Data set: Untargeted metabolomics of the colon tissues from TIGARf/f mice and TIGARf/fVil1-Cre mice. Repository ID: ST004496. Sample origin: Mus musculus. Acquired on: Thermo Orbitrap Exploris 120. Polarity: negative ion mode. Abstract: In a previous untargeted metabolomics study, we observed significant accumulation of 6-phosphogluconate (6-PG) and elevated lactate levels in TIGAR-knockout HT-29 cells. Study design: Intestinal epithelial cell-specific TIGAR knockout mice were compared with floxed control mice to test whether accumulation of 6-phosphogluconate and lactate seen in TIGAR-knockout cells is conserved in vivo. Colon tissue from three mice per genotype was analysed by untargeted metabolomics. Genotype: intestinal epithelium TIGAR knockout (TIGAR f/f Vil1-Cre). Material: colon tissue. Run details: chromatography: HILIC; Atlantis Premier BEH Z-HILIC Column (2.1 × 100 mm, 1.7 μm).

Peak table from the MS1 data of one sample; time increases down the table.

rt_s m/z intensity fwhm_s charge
57 178.054 4.0e5 6 -
57 146.966 2.4e6 9 -
58 212.020 9.3e5 4 1
58 157.087 4.3e5 13 -
59 141.017 1.8e6 3 -
59 183.066 8.6e5 1 -
59 189.034 7.0e5 3 -
59 257.078 9.5e5 11 -
60 89.024 2.3e6 3 -
60 111.020 1.3e6 13 -
60 153.982 7.9e5 3 -
60 80.965 5.2e5 2 -
60 141.017 1.8e6 3 -
60 261.007 5.4e5 3 1
61 168.989 1.8e6 3 -
61 212.002 1.5e6 3 1
62 268.044 9.9e5 4 1
62 128.035 5.3e5 14 -
62 80.965 5.0e5 3 -
62 139.076 1.7e6 5 1
62 184.070 1.9e6 5 1
62 114.020 3.8e5 1 -
63 129.019 1.4e6 1 -
63 168.989 1.8e6 2 -
64 87.009 3.3e6 3 1
64 114.020 5.4e5 2 1
65 129.019 1.6e6 2 -
65 128.072 8.4e5 1 -
65 115.040 7.8e5 2 1
65 87.009 2.8e6 4 -
65 168.989 1.8e6 1 -
65 114.020 5.0e5 5 -
65 143.991 3.7e5 5 -
66 89.024 3.4e6 4 -
66 101.061 8.2e5 10 1
66 145.087 5.1e5 2 1
66 175.018 5.6e5 7 1
66 129.019 2.1e6 2 1
66 155.083 8.4e5 2 1
66 204.124 5.2e5 5 -
66 89.024 3.6e6 3 -
66 128.072 1.1e6 2 1
67 141.017 1.9e6 2 -
67 266.089 6.5e5 10 1
67 74.025 4.5e5 11 -
67 128.035 5.4e5 5 -
67 135.044 4.1e5 6 -
67 168.989 1.9e6 9 -
68 135.051 1.3e6 2 -
68 141.017 2.0e6 2 -
69 247.063 6.6e5 2 1
69 101.024 4.2e5 4 -
69 73.030 3.6e5 5 -
69 89.024 2.6e6 2 -
69 135.051 9.7e5 3 -
70 74.025 3.7e5 3 -
71 201.026 9.2e5 20 -
71 128.035 4.7e5 2 -
72 82.954 1.9e6 3 -
72 84.951 6.9e5 2 -
72 167.932 3.6e5 2 -
74 146.966 2.6e6 7 -
74 218.997 4.0e5 3 -
74 74.025 3.6e5 2 -
74 141.017 1.8e6 3 -
75 129.019 1.2e6 1 -
75 99.009 4.5e5 1 1
75 101.024 4.1e5 2 -
76 126.905 5.4e5 2 -
76 85.029 4.0e5 2 -
76 168.989 1.7e6 2 -
76 152.035 5.3e5 1 -
76 110.025 1.7e6 1 -
76 71.014 4.5e5 6 -
76 303.053 3.7e5 2 -
76 83.014 3.5e5 6 -
76 129.019 1.7e6 2 1
76 111.009 5.1e5 5 -
77 89.024 2.7e6 5 -
77 152.035 1.1e6 1 -
77 347.047 6.3e5 3 1
77 101.024 5.6e5 4 -
77 75.009 3.9e5 5 -
77 99.009 7.0e5 3 -
77 85.029 4.3e5 4 -
77 87.009 4.3e5 7 -
78 126.905 2.4e6 1 -
78 325.065 2.2e6 4 1
78 129.019 1.6e6 3 -
78 328.040 1.3e6 4 1
78 525.088 8.7e5 3 1
78 509.114 2.3e6 3 1
78 152.035 1.8e6 1 -
78 591.117 5.6e5 3 1
78 101.061 4.6e5 12 -
78 775.165 9.3e5 3 1
78 791.139 4.2e5 6 1
78 651.350 4.0e5 6 1
79 168.989 1.8e6 4 -
79 99.009 5.2e5 2 -
79 370.974 5.1e5 2 -
79 188.072 4.4e5 6 1
79 116.928 6.9e5 1 -
79 201.060 1.1e6 8 -
79 140.035 1.1e6 3 -
79 117.019 3.7e5 9 -
79 245.066 1.0e6 9 -
80 82.030 6.4e5 8 -
80 181.995 5.3e5 8 -
80 195.016 4.6e5 4 -
80 325.053 4.5e5 6 -
80 89.024 3.1e6 5 -
80 153.031 2.2e6 8 -
80 210.008 1.1e6 7 -
80 203.087 8.2e5 8 -
80 177.034 6.2e5 7 -
80 402.086 6.1e5 7 1
80 112.986 4.4e5 7 -
80 80.965 3.9e5 8 -
81 150.023 2.3e6 5 1
81 136.028 9.0e5 2 -
81 202.108 7.7e5 9 -
81 228.051 5.5e5 9 -
81 182.046 5.4e5 8 -
81 196.009 4.5e5 8 -
81 92.025 1.6e6 3 1
81 244.060 7.2e5 8 -
81 132.030 4.0e5 7 -
81 201.071 3.7e5 3 -
81 152.035 2.2e6 6 -
81 119.976 1.1e6 5 -
81 140.035 1.0e6 6 -
81 128.035 7.0e5 8 -
81 683.108 5.8e5 7 -
81 124.040 3.7e5 7 -
82 112.052 2.7e6 5 -
82 202.079 1.7e6 8 1
82 333.094 5.4e5 5 -
82 220.009 1.3e6 4 -
82 202.072 9.4e5 1 -
82 121.029 5.3e5 1 -
82 168.989 1.8e6 6 -
83 150.023 1.8e6 2 -
83 417.056 1.1e6 7 -
83 292.050 8.9e5 7 -
83 87.045 3.8e5 6 -
83 112.052 2.5e6 2 -
83 121.030 8.5e5 1 -
83 92.025 2.1e6 2 -
83 667.134 1.2e6 7 1
83 83.025 7.4e5 10 -
83 192.067 7.2e5 5 -
83 841.129 4.9e5 6 -
83 575.077 4.4e5 6 -
84 116.929 1.0e6 6 -
84 194.049 9.4e5 2 1
84 559.103 7.1e5 7 1
84 423.064 4.0e5 4 -
84 168.913 4.0e5 3 -
84 379.100 3.1e6 6 1
84 136.028 1.2e6 3 -
84 89.024 3.1e6 3 -
84 92.025 2.1e6 2 -
84 124.007 5.7e5 8 -
85 131.071 1.6e6 1 -
85 483.085 1.3e6 7 -
85 342.987 1.0e6 7 -
85 128.035 8.5e5 3 1
85 172.098 5.7e5 5 -
85 825.155 5.1e5 6 -
85 572.219 4.0e5 6 1
85 499.060 4.6e5 7 1
85 121.030 9.4e5 4 1
85 101.024 3.6e5 5 -
85 89.024 3.1e6 1 -
85 202.072 2.4e6 3 -
85 309.026 8.4e5 4 1
85 85.004 5.6e5 12 -
85 191.073 5.1e5 4 -
85 217.022 4.4e5 8 -
86 201.026 7.4e5 4 -
86 375.141 7.3e5 3 1
86 220.065 5.1e5 4 -
86 749.428 4.3e5 4 1
86 114.056 3.9e5 30 -
86 111.020 2.2e6 1 -
86 136.028 7.8e5 1 -
86 131.071 2.8e6 6 1
86 112.052 2.8e6 7 1
86 117.056 8.3e5 1 -
86 126.905 5.4e5 3 -
87 111.020 1.3e6 5 -
87 217.034 4.3e5 4 -
87 321.020 6.5e5 2 -
87 74.025 4.2e5 14 -
87 157.013 3.7e5 3 -
87 202.072 2.8e6 4 1
87 289.092 3.6e5 2 -
88 112.041 1.4e6 7 1
88 238.049 5.6e5 4 1
88 147.030 4.4e5 4 1
89 101.061 4.8e5 9 -
89 217.089 4.2e5 2 1
89 85.004 4.1e5 3 -
89 117.056 3.7e6 1 -
89 167.980 6.0e5 4 -
90 141.017 1.6e6 4 -
90 87.045 1.4e6 3 1
90 74.824 4.8e5 2 -
90 128.035 5.4e5 1 -
90 153.067 4.1e5 2 -
91 89.024 2.6e6 3 -
91 141.017 1.7e6 4 -
91 71.050 4.1e5 9 -
91 74.025 3.9e5 1 -
91 168.989 1.5e6 1 -
91 128.035 6.0e5 1 -
92 146.966 3.2e6 2 -
92 135.031 6.0e5 3 -
93 146.966 3.3e6 1 -
93 74.824 8.5e5 3 -
93 676.385 3.5e6 4 1
93 89.024 2.6e6 1 -
93 152.911 6.2e5 3 -
93 334.978 4.0e5 4 -
93 74.025 4.0e5 8 -
94 112.052 2.3e6 5 -
94 761.362 1.3e6 4 1
94 225.927 6.1e5 3 -
94 231.944 5.6e5 3 -
94 168.989 1.7e6 3 -
94 202.079 1.5e6 4 1
94 203.087 7.2e5 4 -
94 846.340 6.5e5 4 1
94 128.035 6.4e5 1 -
94 247.892 5.7e5 4 -
94 161.914 4.2e5 3 -
94 862.313 3.6e5 4 1
94 777.336 4.0e5 4 -
95 74.824 1.1e6 1 -
95 74.935 4.0e5 5 -
95 173.009 4.3e5 2 -
95 89.024 2.7e6 3 -
95 128.035 5.6e5 1 -
96 168.989 1.7e6 6 1
96 74.824 1.1e6 1 -
96 100.004 3.5e5 1 -
96 72.993 2.3e6 1 -
96 129.019 5.5e5 2 -
96 195.066 4.7e5 2 -
96 758.388 4.2e5 7 1
96 254.015 1.7e6 10 -
97 141.017 1.8e6 4 -
97 99.009 1.1e6 2 -
97 89.024 2.6e6 1 -
97 195.066 5.9e5 8 1
97 74.935 5.3e5 2 -
97 85.029 4.2e5 2 -
97 74.824 1.4e6 2 -
97 111.020 6.1e5 30 -
98 755.413 1.1e6 10 1
98 129.019 1.1e6 2 -
98 656.395 5.3e5 15 -
98 173.009 2.9e6 8 1
98 128.035 5.7e5 3 -
98 190.054 5.5e5 3 -
98 117.056 1.1e6 4 -
98 153.067 7.7e5 5 1
98 112.988 5.6e5 4 -
99 142.999 2.5e6 7 1
99 85.029 5.3e5 5 -
99 100.004 3.0e6 5 1
99 99.009 1.5e6 3 -
99 166.054 7.1e5 5 1
99 167.046 4.4e5 2 -
99 74.824 1.5e6 3 -
99 128.035 5.4e5 1 -
99 177.023 5.2e5 2 -
99 146.966 5.9e5 5 -
99 676.409 3.9e5 12 -
100 675.417 2.2e6 29 -
100 129.019 1.1e6 5 1
100 166.054 7.2e5 5 1
100 190.054 7.4e5 2 -
100 74.935 5.5e5 3 -
100 111.009 5.3e5 2 1
100 99.009 1.5e6 1 1
100 226.996 8.6e5 9 -
100 112.988 4.7e5 3 -
101 167.046 6.2e5 2 1
101 188.093 3.8e5 2 -
101 168.989 1.4e6 1 -
101 177.023 7.5e5 2 1
101 128.035 6.3e5 2 -
102 190.054 9.5e5 2 1
102 152.029 8.4e5 1 -
102 108.020 7.4e5 1 -
102 201.026 2.1e6 14 -
102 141.017 1.9e6 5 -
102 74.824 1.4e6 4 -
102 99.009 1.3e6 2 -
102 177.023 8.4e5 1 1
102 117.056 4.3e5 3 -
102 188.093 4.3e5 4 1
102 89.024 3.5e6 5 -
102 74.025 4.0e5 2 -
103 168.989 1.4e6 11 -
103 167.046 6.5e5 4 -
103 152.023 5.2e5 2 -
103 99.009 9.6e5 1 -
103 176.039 8.4e5 2 -
103 180.034 1.2e6 1 -
103 136.007 6.5e5 1 -
104 201.025 2.1e6 1 -
104 236.004 1.1e6 11 1
104 83.025 4.6e5 15 -
104 117.019 4.3e5 4 -
104 89.024 3.5e6 1 -
104 163.018 2.9e6 1 -
104 108.020 2.5e6 1 1
104 325.042 1.6e6 4 1
104 176.039 9.4e5 3 1
104 128.035 8.4e5 4 -
104 152.023 7.5e5 1 1
104 765.423 5.5e5 5 1
105 180.034 2.1e6 2 1
105 112.052 2.0e6 2 -
105 141.017 1.7e6 3 -
105 74.824 1.2e6 7 -
105 165.056 6.3e5 6 -
105 80.965 1.5e6 1 -
105 89.024 3.4e6 2 -
105 112.052 2.0e6 2 -
105 99.009 6.0e5 2 -
106 165.014 1.8e6 2 -
106 141.017 1.6e6 2 -
106 337.034 8.9e5 6 1
107 247.996 1.8e6 7 -
107 88.040 8.3e5 3 -
107 349.025 2.5e6 4 1
107 777.415 9.8e5 6 1
107 128.035 7.5e5 4 -
107 79.957 7.0e5 5 -
107 164.015 4.6e5 5 -
107 74.935 3.6e5 3 -
107 80.965 3.2e6 2 -
107 137.011 1.4e6 7 -
108 112.052 1.9e6 2 -
108 315.052 5.9e5 6 -
108 164.018 5.0e5 6 -
108 165.023 3.7e5 6 -
108 137.007 3.5e5 6 -
109 259.981 4.6e5 7 -
109 103.004 4.2e5 6 -
109 80.965 2.9e6 2 -
109 141.017 1.6e6 2 -
109 165.014 2.1e6 3 -
109 250.951 8.7e5 8 -
109 165.056 4.2e5 3 1
109 74.025 4.5e5 8 -
110 138.003 1.7e6 2 -
110 87.045 1.6e6 4 -
110 141.017 1.4e6 2 -
110 117.056 1.4e6 2 -
111 163.061 4.6e5 7 -
111 135.031 4.6e5 2 -
111 112.052 2.0e6 4 -
111 177.040 4.7e5 1 -
111 79.957 4.1e5 3 -
111 117.056 1.9e6 7 1
112 74.824 8.7e5 1 -
112 127.040 4.5e5 8 1
112 441.089 3.6e5 3 1
112 71.014 1.2e6 7 1
113 83.025 5.4e5 6 -
113 417.119 5.3e5 15 -
113 173.009 1.4e6 2 -
113 142.999 1.2e6 3 -
113 177.040 8.1e5 2 -
113 191.020 8.6e5 1 -
114 249.008 4.3e5 3 1
114 168.989 1.2e6 3 -
114 377.071 1.1e6 6 -
114 283.068 8.5e5 5 -
114 267.064 6.4e5 2 1
114 135.031 1.4e6 3 1
114 142.999 1.3e6 1 -
114 177.040 8.4e5 3 1
114 74.935 4.5e5 5 -
115 112.052 1.9e6 1 -
115 151.026 1.8e6 3 -
115 74.824 1.2e6 2 -
115 667.134 4.4e5 6 -
115 111.009 4.0e5 8 -
115 85.029 9.5e5 3 -
115 85.004 6.5e5 12 -
115 165.077 4.9e5 1 -
115 702.408 3.5e5 6 -
115 112.052 1.8e6 1 -
116 191.020 2.0e6 6 -
